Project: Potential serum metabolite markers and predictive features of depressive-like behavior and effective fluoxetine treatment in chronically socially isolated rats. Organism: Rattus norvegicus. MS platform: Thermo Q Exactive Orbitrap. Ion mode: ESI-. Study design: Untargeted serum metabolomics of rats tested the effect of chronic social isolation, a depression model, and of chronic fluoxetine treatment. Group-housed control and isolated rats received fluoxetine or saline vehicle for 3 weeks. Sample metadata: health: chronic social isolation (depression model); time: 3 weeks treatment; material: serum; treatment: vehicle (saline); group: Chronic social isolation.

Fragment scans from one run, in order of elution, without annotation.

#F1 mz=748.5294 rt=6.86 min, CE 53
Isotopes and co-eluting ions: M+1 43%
76.0423 79
78.9594 999
91.9767 310
102.1206 81
207.7573 91
221.0666 84
510.9796 94
600.8118 84
748.5299 670

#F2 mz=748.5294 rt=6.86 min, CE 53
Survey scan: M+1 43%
78.9595 999
81.8978 79
83.8775 76
127.0183 81
303.2319 116

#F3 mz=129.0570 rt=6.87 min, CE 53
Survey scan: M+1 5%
58.4358 212
71.5273 245
88.0082 249
91.9732 999

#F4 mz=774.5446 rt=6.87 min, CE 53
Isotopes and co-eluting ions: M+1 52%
57.0323 110
78.9593 999
91.9739 213
101.8541 105
192.8532 152
476.0158 126
774.5449 866

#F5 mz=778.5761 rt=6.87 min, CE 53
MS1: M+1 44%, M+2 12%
56.9643 176
63.8932 192
78.9594 999
91.9740 849
164.9990 240
207.8296 228
326.7839 247
451.4957 269
643.9562 226
778.5750 530

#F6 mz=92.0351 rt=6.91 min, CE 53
74.0906 245
75.9174 216
92.0353 999

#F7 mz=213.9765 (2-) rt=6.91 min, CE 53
51.8392 52
76.7452 51
79.9577 999
91.9725 117
91.9779 133
97.3292 58
99.8109 64
120.0560 62
132.0231 84
173.9987 277
208.6584 58
211.0432 76
239.0356 59
239.3021 61
268.0361 296
275.1044 71
387.2884 79
387.7336 62

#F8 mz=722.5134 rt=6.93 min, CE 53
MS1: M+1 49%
64.9061 176
74.0417 160
78.9593 999
85.0435 172
85.0488 170
91.9753 630
129.1241 156
160.0948 193
310.3776 212
532.2797 214
722.5168 837

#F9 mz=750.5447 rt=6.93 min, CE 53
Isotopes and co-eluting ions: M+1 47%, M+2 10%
78.9594 659
85.0929 508
91.9719 865
91.9777 999
203.0235 463
214.0850 521
371.2965 591

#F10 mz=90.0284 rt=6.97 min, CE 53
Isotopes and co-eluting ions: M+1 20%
51.0999 32
58.7604 46
66.5914 41
83.8302 41
85.0012 39
90.0284 999

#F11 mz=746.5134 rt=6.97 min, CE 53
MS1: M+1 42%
64.9242 792
83.0216 883
124.9322 873
213.1226 931
482.7773 999
551.8600 914

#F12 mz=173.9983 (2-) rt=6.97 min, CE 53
53.3342 131
58.3226 152
67.6398 153
79.9352 158
79.9579 999
91.9755 752
103.1602 166
125.4846 177
152.9836 191
167.0513 169
241.8185 174
264.9217 162
268.0383 457

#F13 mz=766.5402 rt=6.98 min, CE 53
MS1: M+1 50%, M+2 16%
78.9594 799
81.0956 175
85.1113 160
91.9731 721
283.2644 241
401.9695 170
766.5398 999

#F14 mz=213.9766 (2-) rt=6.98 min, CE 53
51.8485 163
52.8620 150
55.5613 168
55.5638 181
56.4935 151
79.9576 999
80.5053 181
81.9537 367
87.5882 187
91.9731 427
93.0451 159
110.0537 182
142.3904 221
190.3611 196
268.0376 418
298.3092 225
381.5267 204

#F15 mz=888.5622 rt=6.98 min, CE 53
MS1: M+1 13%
78.9593 999
80.9637 52
91.9752 191
96.9709 86
152.9967 58
192.2330 41
241.0148 59
283.2637 83
284.2681 94
447.3912 41
826.7232 49
888.5646 574

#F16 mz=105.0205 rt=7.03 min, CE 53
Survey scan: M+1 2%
59.0134 147
72.9932 394
75.0092 255
105.0207 999

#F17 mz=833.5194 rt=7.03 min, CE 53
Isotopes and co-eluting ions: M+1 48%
78.9594 999
96.9705 90
152.9967 48
241.0121 50
255.2331 169
279.2339 102
833.5194 475

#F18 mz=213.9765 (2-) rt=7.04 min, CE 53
79.9577 999
173.9985 202
174.5000 53
195.0472 44
211.0410 74
268.0380 264
269.0392 55
362.7572 41

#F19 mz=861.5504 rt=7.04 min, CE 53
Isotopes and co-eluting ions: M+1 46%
78.9594 999
91.9747 111
96.9706 102
280.2366 55
283.2649 117

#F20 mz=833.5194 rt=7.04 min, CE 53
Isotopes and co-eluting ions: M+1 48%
78.9594 999
91.9767 120
96.9708 109
241.0130 45
255.2330 102
256.2359 63
280.2376 75

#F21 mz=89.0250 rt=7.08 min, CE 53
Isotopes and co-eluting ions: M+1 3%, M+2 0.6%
71.0139 33
87.0091 22
89.0251 999

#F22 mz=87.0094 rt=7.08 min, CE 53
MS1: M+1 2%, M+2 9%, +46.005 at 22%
53.8279 207
54.5038 226
64.5710 230
66.9992 218
77.3814 251
79.2478 220
79.8314 289
83.1709 213
83.3888 265
87.0094 999

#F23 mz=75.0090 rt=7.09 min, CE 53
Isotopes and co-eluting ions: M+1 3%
50.2023 261
53.4713 241
75.0090 999

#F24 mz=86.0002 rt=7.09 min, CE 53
56.1488 384
64.9404 472
85.9999 999

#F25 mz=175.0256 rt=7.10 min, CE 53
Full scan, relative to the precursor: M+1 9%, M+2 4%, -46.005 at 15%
53.0969 845
84.3477 973
104.7772 999
108.4666 897
119.5126 973

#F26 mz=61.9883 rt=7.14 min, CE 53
61.9883 999

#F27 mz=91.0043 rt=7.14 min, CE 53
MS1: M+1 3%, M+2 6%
52.8957 966
56.2651 785
61.2001 999
65.3311 931

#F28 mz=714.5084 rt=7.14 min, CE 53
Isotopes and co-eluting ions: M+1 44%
52.9875 111
78.9594 999
138.9938 143
151.0017 149
255.2328 221
279.2336 543
523.7786 168
662.2373 175
714.5107 944

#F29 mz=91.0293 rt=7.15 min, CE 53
50.6678 169
51.9829 177
53.3841 199
91.0295 999

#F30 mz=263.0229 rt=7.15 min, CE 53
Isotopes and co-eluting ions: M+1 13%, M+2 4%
79.9578 119
91.9745 310
93.0356 148
121.0309 999
150.0335 545
165.0565 164
263.0234 233
